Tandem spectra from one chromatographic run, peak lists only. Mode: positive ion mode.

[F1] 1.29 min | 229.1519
peaks = [(86.0948,0.453),(116.0686,0.217),(122.0980,0.074),(132.0990,0.118),(140.0736,0.076),(182.1313,0.079),(184.1040,0.091),(185.0837,0.091),(210.0746,0.123),(229.1539,1.000)]

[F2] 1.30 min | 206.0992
peaks = [(118.0639,0.108),(132.0814,0.052),(143.0721,0.038),(144.0797,0.110),(146.0590,0.236),(147.0646,0.049),(159.0904,0.105),(170.0612,0.076),(188.0705,1.000),(189.0762,0.076)]

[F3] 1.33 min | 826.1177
peaks = [(132.0814,0.124),(188.0721,0.415),(205.0925,0.203),(278.0207,0.096),(475.9812,0.103),(540.0028,0.138),(600.8720,0.090),(621.9748,0.105),(622.0297,1.000),(623.0255,0.142)]

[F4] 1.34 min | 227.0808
peaks = [(85.0277,0.271),(86.0953,0.290),(111.0824,0.262),(126.0514,1.000),(128.9498,0.280),(149.0598,0.262),(164.0416,0.243),(182.0740,0.290),(190.0882,0.280),(217.1132,0.374)]

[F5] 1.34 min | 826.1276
peaks = [(146.0578,0.158),(188.0693,0.269),(205.0970,0.191),(206.1003,0.198),(436.1868,0.074),(562.5164,0.074),(578.6137,0.074),(622.0265,1.000),(626.6443,0.089),(824.4357,0.074)]

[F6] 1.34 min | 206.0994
peaks = [(118.0653,0.169),(132.0798,0.076),(143.0715,0.051),(144.0791,0.186),(146.0604,0.412),(147.0621,0.058),(159.0930,0.094),(170.0597,0.074),(188.0706,1.000),(189.0751,0.119)]

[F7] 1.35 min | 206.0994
peaks = [(118.0647,0.126),(130.0662,0.024),(132.0806,0.036),(143.0721,0.026),(144.0814,0.079),(146.0596,0.332),(159.0898,0.061),(170.0612,0.059),(188.0699,1.000),(189.0737,0.132)]

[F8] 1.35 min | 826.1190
peaks = [(146.0638,0.068),(159.0961,0.062),(188.0724,0.399),(205.0940,0.210),(213.1607,0.062),(343.8090,0.061),(352.9270,0.055),(540.0054,0.116),(622.0286,1.000),(623.0337,0.130)]

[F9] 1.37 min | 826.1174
peaks = [(188.0702,0.236),(189.0750,0.076),(205.1026,0.177),(265.9486,0.062),(393.9737,0.054),(475.9868,0.057),(477.9998,0.099),(558.0145,0.081),(622.0297,1.000),(623.0248,0.186)]

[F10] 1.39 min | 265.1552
peaks = [(103.0356,0.072),(115.9595,0.064),(132.0045,0.067),(140.0170,0.069),(165.1026,0.173),(166.1033,0.077),(175.1005,0.074),(221.1254,0.089),(246.1999,0.067),(265.1527,1.000)]

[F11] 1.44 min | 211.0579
peaks = [(118.0639,0.097),(121.0272,0.116),(160.0253,0.066),(166.1175,0.088),(175.0931,0.133),(187.0298,0.088),(194.1143,0.077),(195.1208,0.193),(204.8192,0.099),(211.0570,1.000)]

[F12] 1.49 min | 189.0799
peaks = [(111.0431,0.098),(115.0552,0.088),(118.0656,0.314),(129.0533,0.192),(143.0729,0.166),(144.0796,0.321),(144.9932,0.079),(146.0597,1.000),(147.0656,0.101),(170.0605,0.226)]

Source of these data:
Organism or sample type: Homo sapiens
MS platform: maXis impact HD
Method: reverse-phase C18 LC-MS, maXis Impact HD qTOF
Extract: 90% ethanol-water
Material: stool (fecal swab)
Data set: American Gut Phase 1 - Metabolomics
MassIVE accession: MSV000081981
